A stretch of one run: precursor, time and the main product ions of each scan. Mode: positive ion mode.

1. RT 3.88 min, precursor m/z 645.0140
<pre>
productMz=173.9897, rel=539
productMz=198.9985, rel=552
productMz=226.9526, rel=395
productMz=297.1432, rel=513
productMz=316.8695, rel=316
productMz=337.2288, rel=487
productMz=354.8993, rel=342
productMz=388.8949, rel=408
productMz=415.1643, rel=487
productMz=430.9316, rel=421
productMz=432.8751, rel=421
productMz=456.8980, rel=395
productMz=480.1411, rel=381
productMz=493.0184, rel=368
productMz=502.9065, rel=342
productMz=528.2800, rel=381
productMz=529.2657, rel=368
productMz=588.1296, rel=447
productMz=591.3036, rel=710
productMz=592.1288, rel=395
productMz=599.3889, rel=316
productMz=600.2521, rel=329
productMz=600.9952, rel=368
productMz=607.2178, rel=460
productMz=626.8275, rel=316
productMz=629.3354, rel=526
productMz=636.8475, rel=434
productMz=645.0208, rel=1000
</pre>

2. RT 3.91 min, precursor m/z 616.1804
<pre>
productMz=166.9544, rel=167
productMz=214.9981, rel=167
productMz=229.9223, rel=184
productMz=230.1997, rel=167
productMz=246.9240, rel=213
productMz=266.9346, rel=184
productMz=269.9342, rel=201
productMz=287.1495, rel=264
productMz=289.9385, rel=167
productMz=391.9742, rel=195
productMz=393.9691, rel=287
productMz=393.9952, rel=281
productMz=411.9943, rel=287
productMz=414.9591, rel=167
productMz=442.3294, rel=264
productMz=455.9926, rel=201
productMz=490.9921, rel=201
productMz=498.1436, rel=184
productMz=499.0871, rel=172
productMz=509.5220, rel=201
productMz=530.7355, rel=178
productMz=543.1373, rel=259
productMz=557.1596, rel=230
productMz=558.1604, rel=328
productMz=576.9760, rel=195
productMz=577.5059, rel=218
productMz=599.2161, rel=218
productMz=616.1799, rel=1000
</pre>

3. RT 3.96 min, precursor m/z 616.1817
<pre>
productMz=90.0123, rel=85
productMz=121.0986, rel=89
productMz=125.9534, rel=94
productMz=141.0147, rel=105
productMz=186.9631, rel=73
productMz=227.8993, rel=76
productMz=254.9330, rel=130
productMz=267.9443, rel=82
productMz=285.9601, rel=80
productMz=287.9420, rel=114
productMz=335.9643, rel=87
productMz=349.9665, rel=121
productMz=373.9644, rel=92
productMz=374.0009, rel=76
productMz=475.9925, rel=110
productMz=477.9914, rel=85
productMz=490.8965, rel=87
productMz=518.2391, rel=76
productMz=540.0007, rel=286
productMz=557.1599, rel=206
productMz=558.0155, rel=140
productMz=558.1570, rel=80
productMz=559.1719, rel=80
productMz=588.8503, rel=73
productMz=612.1902, rel=73
productMz=613.1599, rel=73
productMz=614.1729, rel=73
productMz=616.1797, rel=1000
</pre>

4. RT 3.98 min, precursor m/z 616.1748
<pre>
productMz=165.9394, rel=73
productMz=194.9405, rel=60
productMz=227.9267, rel=81
productMz=227.9435, rel=73
productMz=229.9265, rel=99
productMz=246.9263, rel=107
productMz=269.9379, rel=93
productMz=270.9214, rel=58
productMz=284.1173, rel=63
productMz=289.9432, rel=61
productMz=351.9651, rel=67
productMz=358.8246, rel=63
productMz=413.9738, rel=85
productMz=415.9699, rel=97
productMz=455.9840, rel=75
productMz=457.9897, rel=73
productMz=468.0828, rel=69
productMz=475.1330, rel=60
productMz=476.0024, rel=145
productMz=494.6803, rel=60
productMz=498.1559, rel=141
productMz=502.9738, rel=60
productMz=557.1552, rel=97
productMz=558.1567, rel=103
productMz=576.0657, rel=63
productMz=588.8875, rel=63
productMz=592.5869, rel=69
productMz=616.1774, rel=1000
</pre>

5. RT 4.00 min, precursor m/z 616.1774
<pre>
productMz=125.0339, rel=165
productMz=128.9537, rel=126
productMz=163.0176, rel=156
productMz=204.9699, rel=122
productMz=227.9960, rel=143
productMz=229.9203, rel=156
productMz=269.9384, rel=296
productMz=287.9388, rel=148
productMz=291.9263, rel=165
productMz=351.9604, rel=191
productMz=415.9803, rel=130
productMz=461.8719, rel=170
productMz=476.8174, rel=143
productMz=477.9995, rel=239
productMz=498.1123, rel=156
productMz=509.0233, rel=139
productMz=521.1713, rel=156
productMz=529.7905, rel=130
productMz=531.3094, rel=156
productMz=540.0031, rel=170
productMz=540.1292, rel=135
productMz=548.8225, rel=200
productMz=557.1705, rel=170
productMz=568.8549, rel=130
productMz=574.7710, rel=135
productMz=580.2442, rel=148
productMz=613.0479, rel=161
productMz=616.1773, rel=1000
</pre>

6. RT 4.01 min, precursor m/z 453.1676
<pre>
productMz=90.9786, rel=77
productMz=251.1640, rel=55
productMz=254.9123, rel=66
productMz=283.0085, rel=79
productMz=326.7846, rel=104
productMz=329.1727, rel=60
productMz=359.1102, rel=74
productMz=368.8388, rel=55
productMz=414.1857, rel=60
productMz=422.0534, rel=112
productMz=450.3166, rel=63
productMz=453.1681, rel=1000
</pre>

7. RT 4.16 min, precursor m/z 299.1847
<pre>
productMz=173.1004, rel=80
productMz=230.8811, rel=60
productMz=253.1724, rel=65
productMz=262.8300, rel=74
productMz=282.2704, rel=71
productMz=283.0933, rel=71
productMz=299.1836, rel=1000
</pre>

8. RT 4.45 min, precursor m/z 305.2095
<pre>
productMz=163.0052, rel=119
productMz=201.1477, rel=103
productMz=237.2185, rel=88
productMz=244.9091, rel=88
productMz=263.0017, rel=69
productMz=305.2099, rel=1000
</pre>

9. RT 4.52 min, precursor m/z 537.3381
<pre>
productMz=156.0693, rel=95
productMz=348.9536, rel=103
productMz=361.1087, rel=69
productMz=364.0398, rel=72
productMz=379.0868, rel=59
productMz=382.1759, rel=51
productMz=429.1309, rel=87
productMz=433.9017, rel=90
productMz=445.1268, rel=95
productMz=450.2555, rel=69
productMz=472.7022, rel=67
productMz=476.2694, rel=75
productMz=493.1422, rel=100
productMz=494.8332, rel=118
productMz=499.0792, rel=57
productMz=511.2761, rel=87
productMz=522.3429, rel=46
productMz=537.3370, rel=1000
</pre>

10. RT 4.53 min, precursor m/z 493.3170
<pre>
productMz=183.0937, rel=57
productMz=184.0656, rel=51
productMz=223.1353, rel=53
productMz=228.1478, rel=44
productMz=319.2644, rel=57
productMz=356.8429, rel=74
productMz=361.2281, rel=48
productMz=368.0585, rel=53
productMz=414.2265, rel=92
productMz=431.3517, rel=51
productMz=435.8140, rel=37
productMz=437.1365, rel=57
productMz=456.3263, rel=71
productMz=461.0785, rel=92
productMz=465.1606, rel=64
productMz=470.2579, rel=62
productMz=475.3752, rel=57
productMz=477.3317, rel=48
productMz=477.3574, rel=78
productMz=490.2338, rel=64
productMz=490.3133, rel=51
productMz=490.3463, rel=41
productMz=491.3031, rel=90
productMz=493.3148, rel=1000
</pre>

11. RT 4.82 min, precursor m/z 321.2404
<pre>
productMz=93.0699, rel=33
productMz=135.1144, rel=88
productMz=195.1239, rel=33
productMz=274.1356, rel=39
productMz=297.8924, rel=38
productMz=306.1606, rel=25
productMz=319.2241, rel=147
productMz=319.2943, rel=20
productMz=321.2381, rel=1000
</pre>

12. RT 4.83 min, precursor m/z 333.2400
<pre>
productMz=81.0709, rel=132
productMz=109.0996, rel=76
productMz=171.1177, rel=73
productMz=257.0670, rel=108
productMz=258.1768, rel=64
productMz=323.9438, rel=50
productMz=331.2612, rel=91
productMz=333.2419, rel=1000
</pre>

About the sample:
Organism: Homo sapiens
Acquired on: maXis
Preparation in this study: Blood plasma untargeted LC-MS/MS on a maXis qTOF, positive mode.
Study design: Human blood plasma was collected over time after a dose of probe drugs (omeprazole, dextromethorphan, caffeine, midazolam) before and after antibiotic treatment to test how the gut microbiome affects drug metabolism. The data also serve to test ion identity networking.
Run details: clinical group: after antibiotics; time: 300 min after dosing; material: blood plasma; method: LC-MS/MS positive mode maXis; treatment: probe drugs (omeprazole, dextromethorphan, caffeine, midazolam)
Data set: INN - Drug Metabolism Blood
